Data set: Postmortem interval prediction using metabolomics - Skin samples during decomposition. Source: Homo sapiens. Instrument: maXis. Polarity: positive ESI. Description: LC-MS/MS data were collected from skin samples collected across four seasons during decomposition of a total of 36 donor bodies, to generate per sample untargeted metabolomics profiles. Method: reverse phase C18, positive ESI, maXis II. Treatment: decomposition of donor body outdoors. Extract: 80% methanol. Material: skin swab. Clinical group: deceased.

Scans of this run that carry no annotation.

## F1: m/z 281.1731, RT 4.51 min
281.1715 | 100 / 107.0513 | 24 / 247.1204 | 12 / 133.0251 | 11 / 107.0231 | 11 / 265.1891 | 11 / 121.1046 | 11 / 147.0861 | 11 / 167.1384 | 10 / 197.0905 | 10

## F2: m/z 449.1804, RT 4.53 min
449.1809 | 100 / 333.0965 | 17 / 447.2381 | 7 / 241.1439 | 6 / 125.0976 | 6 / 217.1581 | 5 / 245.1376 | 5 / 299.1048 | 5 / 175.0252 | 4 / 429.2727 | 4

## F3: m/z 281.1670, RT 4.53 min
189.1266 | 100 / 107.0485 | 94 / 133.1037 | 78 / 225.0752 | 74 / 153.0885 | 69 / 153.1111 | 66 / 246.2338 | 63 / 137.0276 | 61 / 211.0522 | 59 / 223.2063 | 58

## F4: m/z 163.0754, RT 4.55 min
163.0789 | 100 / 105.0343 | 48 / 109.0119 | 15 / 122.0187 | 14 / 105.0181 | 9

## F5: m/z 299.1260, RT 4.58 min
257.2470 | 100 / 297.1794 | 64 / 258.2404 | 47 / 163.0788 | 44 / 137.1252 | 44 / 186.0559 | 44 / 285.0820 | 44 / 117.0956 | 38 / 254.2284 | 37 / 243.0570 | 35

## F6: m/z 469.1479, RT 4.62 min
469.1530 | 100 / 261.1151 | 74 / 233.0765 | 45 / 467.2320 | 25 / 467.2619 | 18 / 218.0114 | 17 / 196.1704 | 16 / 261.0739 | 16 / 345.2260 | 15 / 287.0765 | 13

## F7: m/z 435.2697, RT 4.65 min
435.2680 | 100 / 227.1292 | 17 / 433.2243 | 16 / 220.0787 | 14 / 178.0455 | 12 / 433.3140 | 11 / 263.0561 | 11 / 415.2929 | 11 / 433.2686 | 10 / 377.2352 | 9

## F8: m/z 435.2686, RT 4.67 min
435.2699 | 100 / 245.0835 | 31 / 433.2640 | 24 / 433.2477 | 18 / 221.1382 | 16 / 245.1375 | 15 / 153.0455 | 14 / 399.2309 | 13 / 337.1933 | 13 / 185.1179 | 13

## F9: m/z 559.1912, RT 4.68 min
337.1030 | 100 / 338.0982 | 11 / 335.2268 | 8 / 339.1110 | 7 / 278.1120 | 7 / 428.0008 | 6 / 353.1075 | 6 / 539.0931 | 6 / 173.0994 | 6 / 335.1466 | 5

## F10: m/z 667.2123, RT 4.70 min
337.1070 | 100 / 353.0999 | 59 / 338.1097 | 17 / 354.0914 | 12 / 609.2407 | 5 / 337.0428 | 5 / 355.1104 | 4 / 335.2045 | 4 / 336.2056 | 4 / 339.1128 | 3

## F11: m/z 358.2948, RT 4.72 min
163.0717 | 100 / 97.0676 | 24 / 225.1105 | 23 / 163.0227 | 22 / 203.1384 | 19 / 161.0825 | 18 / 159.1055 | 18 / 164.0468 | 18 / 105.0738 | 17 / 210.0977 | 17

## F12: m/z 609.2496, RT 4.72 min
609.2503 | 100 / 549.2352 | 26 / 337.1011 | 13 / 490.2059 | 9 / 489.2021 | 8 / 227.1417 | 8 / 429.1829 | 7 / 265.1341 | 7 / 607.3917 | 7 / 295.1891 | 5

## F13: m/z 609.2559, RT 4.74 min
609.2502 | 100 / 549.2225 | 25 / 489.2131 | 9 / 227.1455 | 9 / 550.2356 | 9 / 607.3205 | 9 / 169.0989 | 7 / 429.1877 | 7 / 337.1114 | 7 / 170.0808 | 6

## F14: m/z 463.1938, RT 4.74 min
463.1919 | 100 / 461.2086 | 13 / 461.2674 | 7 / 233.0746 | 7 / 271.0693 | 7 / 269.1461 | 7 / 167.1274 | 6 / 218.1398 | 6 / 97.0694 | 6 / 347.1208 | 6

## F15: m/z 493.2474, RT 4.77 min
265.1445 | 100 / 281.1604 | 99 / 491.2145 | 81 / 187.0326 | 80 / 247.0603 | 79 / 355.1083 | 77 / 477.2757 | 75 / 197.0766 | 71 / 463.8362 | 71 / 167.1392 | 69

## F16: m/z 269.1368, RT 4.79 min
267.1380 | 100 / 223.1101 | 88 / 224.1635 | 77 / 235.1282 | 74 / 187.1558 | 71 / 163.1160 | 69 / 109.1033 | 65 / 227.0617 | 63 / 95.0882 | 57 / 253.1983 | 55

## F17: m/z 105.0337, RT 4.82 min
105.0353 | 100 / 95.8287 | 3

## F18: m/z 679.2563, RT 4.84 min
365.1371 | 100 / 337.1051 | 54 / 366.1391 | 22 / 338.1018 | 11 / 335.2267 | 8 / 365.0525 | 5 / 677.4202 | 4 / 367.1242 | 3

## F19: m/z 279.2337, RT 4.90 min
261.2202 | 100 / 127.1148 | 61 / 151.1515 | 43 / 129.1197 | 40 / 97.0684 | 39 / 121.0832 | 39 / 127.1315 | 36 / 244.0140 | 34 / 163.1009 | 31 / 246.1485 | 31

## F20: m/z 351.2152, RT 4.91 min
349.1752 | 100 / 89.0586 | 45 / 123.0440 | 45 / 179.0620 | 40 / 335.1954 | 38 / 333.1295 | 37 / 331.2725 | 35 / 194.1190 | 33 / 275.1200 | 29 / 82.0767 | 29

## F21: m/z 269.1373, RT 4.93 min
269.1342 | 100 / 163.0783 | 24 / 247.2118 | 15 / 191.1767 | 13 / 233.1799 | 12 / 105.0378 | 11 / 135.0874 | 11 / 177.1112 | 10 / 185.0856 | 10 / 237.1973 | 10

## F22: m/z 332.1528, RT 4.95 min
149.0609 | 100 / 330.2038 | 19 / 97.0705 | 10 / 155.1110 | 9 / 223.0968 | 9 / 150.0666 | 8 / 251.0706 | 8 / 139.0686 | 8 / 85.1022 | 7 / 332.1541 | 7

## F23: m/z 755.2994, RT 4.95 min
695.2862 | 100 / 696.2954 | 50 / 313.1855 | 45 / 635.2726 | 39 / 253.1356 | 30 / 361.1679 | 29 / 253.1649 | 27 / 195.1253 | 25 / 455.2101 | 22 / 93.0777 | 21

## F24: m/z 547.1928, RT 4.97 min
337.1053 | 100 / 338.1040 | 25 / 233.0724 | 12 / 545.3466 | 8 / 339.1091 | 6 / 338.0225 | 4 / 427.2722 | 4 / 155.0695 | 3 / 213.1133 | 3 / 233.0276 | 3

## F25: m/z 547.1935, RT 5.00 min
337.1020 | 100 / 233.0800 | 30 / 338.1080 | 29 / 307.0916 | 10 / 307.1536 | 6 / 545.3167 | 5 / 545.3760 | 5 / 545.3395 | 5 / 234.0803 | 5 / 339.1073 | 4

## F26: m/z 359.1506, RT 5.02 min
163.0750 | 100 / 147.0440 | 69 / 149.0596 | 37 / 148.0459 | 30 / 152.1242 | 26 / 191.0754 | 24 / 243.0947 | 22 / 163.0473 | 18 / 244.1613 | 18 / 284.1725 | 18

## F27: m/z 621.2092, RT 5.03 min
307.0923 | 100 / 337.1130 | 24 / 337.0862 | 23 / 308.0897 | 14 / 303.1282 | 13 / 619.3755 | 9 / 177.0988 | 8 / 188.1089 | 7 / 617.3496 | 7 / 306.9964 | 6

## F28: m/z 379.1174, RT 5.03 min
379.1158 | 100 / 377.2051 | 9 / 362.2171 | 5 / 361.1944 | 4 / 199.0249 | 4 / 272.9987 | 4 / 155.0598 | 4 / 256.1941 | 4 / 107.0477 | 4 / 280.1983 | 3

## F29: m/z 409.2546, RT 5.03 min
195.1280 | 100 / 130.0474 | 89 / 283.1371 | 88 / 407.2597 | 86 / 97.0577 | 79 / 163.0852 | 75 / 223.0930 | 62 / 105.0233 | 61 / 248.0301 | 59 / 386.0169 | 59

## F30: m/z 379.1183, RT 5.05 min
215.0164 | 100 / 377.1442 | 93 / 361.2466 | 84 / 183.1332 | 79 / 239.1656 | 73 / 360.1565 | 70 / 377.3403 | 67 / 187.0402 | 66 / 331.1739 | 66 / 377.2042 | 64

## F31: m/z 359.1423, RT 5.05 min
163.0757 | 100 / 217.2027 | 26 / 125.0979 | 18 / 203.1023 | 17 / 260.9496 | 17 / 164.0645 | 16 / 286.1614 | 15 / 202.1134 | 15 / 331.2145 | 15 / 164.0827 | 14

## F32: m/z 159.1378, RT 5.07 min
159.1412 | 100 / 103.0781 | 43 / 141.0908 | 18 / 89.0549 | 14 / 86.1053 | 11 / 141.0547 | 10 / 141.1320 | 10 / 133.1085 | 10 / 104.0764 | 9 / 117.0858 | 8

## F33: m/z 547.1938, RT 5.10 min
337.1073 | 100 / 337.0717 | 24 / 233.0654 | 14 / 338.0992 | 11 / 545.3485 | 8 / 545.3125 | 8 / 336.9965 | 7 / 403.2125 | 6 / 303.1265 | 5 / 544.3537 | 5

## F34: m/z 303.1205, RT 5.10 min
303.1229 | 100 / 291.1715 | 14 / 287.1351 | 13 / 301.1349 | 12 / 111.0689 | 11 / 197.1785 | 11 / 249.0688 | 10 / 285.1406 | 10 / 233.0862 | 9 / 207.1119 | 9

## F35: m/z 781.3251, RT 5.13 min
781.3220 | 100 / 721.2979 | 21 / 661.2913 | 17 / 161.0957 | 12 / 399.2052 | 11 / 463.2046 | 11 / 723.3032 | 11 / 280.1812 | 10 / 279.1734 | 9 / 661.2456 | 9

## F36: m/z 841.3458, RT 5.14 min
841.3463 | 100 / 781.3322 | 28 / 721.3096 | 14 / 782.3239 | 11 / 721.2595 | 10 / 541.2447 | 9 / 179.0865 | 8 / 191.1068 | 7 / 235.1498 | 7 / 722.3214 | 6

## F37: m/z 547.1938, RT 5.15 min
337.1017 | 100 / 338.1096 | 22 / 545.3510 | 12 / 233.0846 | 9 / 234.0795 | 8 / 233.0612 | 7 / 545.2944 | 7 / 337.0308 | 6 / 227.1248 | 6 / 365.1384 | 6

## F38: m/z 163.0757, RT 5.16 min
163.0742 | 100 / 105.0342 | 74

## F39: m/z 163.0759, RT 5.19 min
163.0780 | 100 / 105.0344 | 43 / 91.0524 | 14 / 127.0848 | 13 / 115.0393 | 10 / 106.0359 | 10

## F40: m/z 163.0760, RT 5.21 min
163.0778 | 100 / 105.0345 | 32 / 97.0736 | 3

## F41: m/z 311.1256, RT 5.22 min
311.1249 | 100 / 295.2182 | 60 / 277.2200 | 22 / 189.1093 | 16 / 309.1908 | 15 / 125.0959 | 15 / 159.0774 | 15 / 234.1855 | 13 / 123.1085 | 12 / 169.1115 | 12

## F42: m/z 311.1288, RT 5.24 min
311.1286 | 100 / 291.1683 | 64 / 293.2084 | 53 / 195.1411 | 48 / 274.1819 | 42 / 291.1963 | 39 / 292.1833 | 39 / 155.1071 | 38 / 166.0993 | 37 / 173.1150 | 37

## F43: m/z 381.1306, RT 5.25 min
381.1359 | 100 / 251.0597 | 12 / 195.0108 | 9 / 228.1808 | 9 / 379.1667 | 8 / 331.2146 | 8 / 379.2783 | 8 / 169.0883 | 7 / 378.8566 | 7 / 261.2255 | 7

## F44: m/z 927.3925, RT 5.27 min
927.3901 | 100 / 867.3668 | 20 / 922.9913 | 17 / 923.0315 | 15 / 924.0244 | 12 / 365.2072 | 12 / 868.3596 | 12 / 687.2835 | 10 / 922.9327 | 9 / 627.2928 | 9

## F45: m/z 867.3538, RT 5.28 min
867.3605 | 100 / 807.3470 | 15 / 177.0596 | 15 / 567.2328 | 14 / 748.3018 | 11 / 447.2126 | 11 / 305.1952 | 9 / 864.4843 | 8 / 369.1861 | 8 / 247.1383 | 8

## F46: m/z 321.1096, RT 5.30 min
321.1084 | 100 / 319.2965 | 16 / 319.2223 | 13 / 305.2117 | 5 / 204.0345 | 5 / 135.1190 | 4 / 217.1072 | 4 / 247.2173 | 4 / 302.2029 | 4 / 150.0594 | 4

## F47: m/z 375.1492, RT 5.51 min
149.0586 | 100 / 151.0674 | 28 / 149.1338 | 24 / 149.0166 | 18 / 183.1084 | 15 / 261.1001 | 15 / 204.0766 | 14 / 273.1661 | 13 / 327.0539 | 13 / 153.1192 | 12

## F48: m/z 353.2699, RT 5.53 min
261.2236 | 100 / 107.0828 | 34 / 173.1276 | 27 / 335.2658 | 25 / 279.2391 | 25 / 250.1793 | 23 / 243.2166 | 22 / 309.1686 | 21 / 220.1783 | 20 / 262.2299 | 20

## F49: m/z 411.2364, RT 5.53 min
411.2409 | 100 / 409.0455 | 12 / 409.1528 | 11 / 207.1057 | 9 / 194.1131 | 9 / 255.0512 | 8 / 353.2397 | 8 / 409.2194 | 8 / 175.1424 | 8 / 393.2161 | 7

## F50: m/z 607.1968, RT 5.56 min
337.1077 | 100 / 338.1039 | 24 / 337.0646 | 15 / 339.2398 | 6 / 605.3117 | 4 / 293.2081 | 3 / 267.1610 | 3 / 366.1220 | 3 / 280.9940 | 3

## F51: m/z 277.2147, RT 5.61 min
119.0893 | 100 / 93.0716 | 85 / 221.1135 | 80 / 215.1628 | 74 / 259.1842 | 69 / 241.1995 | 65 / 156.1333 | 64 / 196.1391 | 57 / 257.0790 | 56 / 85.0652 | 49

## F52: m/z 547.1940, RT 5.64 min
337.1039 | 100 / 338.1066 | 20 / 233.0822 | 14 / 545.3550 | 14 / 545.1781 | 4 / 235.0975 | 4 / 339.1061 | 3 / 363.2202 | 3

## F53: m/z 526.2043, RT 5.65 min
305.1039 | 100 / 261.1008 | 82 / 403.1652 | 58 / 523.2535 | 54 / 509.0399 | 39 / 409.1075 | 38 / 273.1569 | 32 / 233.0839 | 31 / 314.1891 | 31 / 158.0843 | 29

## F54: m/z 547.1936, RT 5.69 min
337.1039 | 100 / 338.1086 | 28 / 545.3535 | 25 / 233.0758 | 8 / 233.0603 | 7 / 171.1033 | 4 / 133.0909 | 4 / 241.1461 | 4 / 375.2029 | 3 / 545.1926 | 3

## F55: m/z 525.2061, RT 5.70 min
525.2104 | 100 / 305.0926 | 26 / 157.0842 | 14 / 261.1125 | 11 / 111.0824 | 10 / 189.0190 | 10 / 402.6973 | 9 / 296.2326 | 9 / 157.0658 | 8 / 306.1135 | 8

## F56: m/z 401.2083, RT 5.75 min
401.2034 | 100 / 399.3019 | 50 / 365.2751 | 24 / 399.1945 | 20 / 205.0890 | 19 / 345.1410 | 19 / 399.0796 | 17 / 85.1026 | 17 / 235.1878 | 16 / 253.9596 | 15

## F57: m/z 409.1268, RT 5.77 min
409.1259 | 100 / 407.1451 | 11 / 139.1109 | 8 / 121.0048 | 8 / 266.2491 | 8 / 249.1514 | 7 / 109.1015 | 6 / 171.1005 | 6 / 290.1789 | 6 / 392.2507 | 6

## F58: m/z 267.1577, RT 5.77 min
83.0864 | 100 / 249.1330 | 90 / 95.0764 | 78 / 249.1894 | 72 / 158.0911 | 71 / 233.1885 | 70 / 248.1694 | 57 / 251.1236 | 55 / 205.2053 | 54 / 251.1621 | 36

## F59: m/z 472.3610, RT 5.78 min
472.3602 | 100 / 236.1524 | 38 / 261.1095 | 14 / 237.1528 | 8 / 470.3380 | 6 / 454.3602 | 5 / 114.0906 | 5 / 416.2792 | 4 / 125.1262 | 4 / 211.1211 | 4

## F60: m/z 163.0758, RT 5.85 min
163.0780 | 100 / 105.0322 | 23 / 106.0203 | 5 / 95.0867 | 2
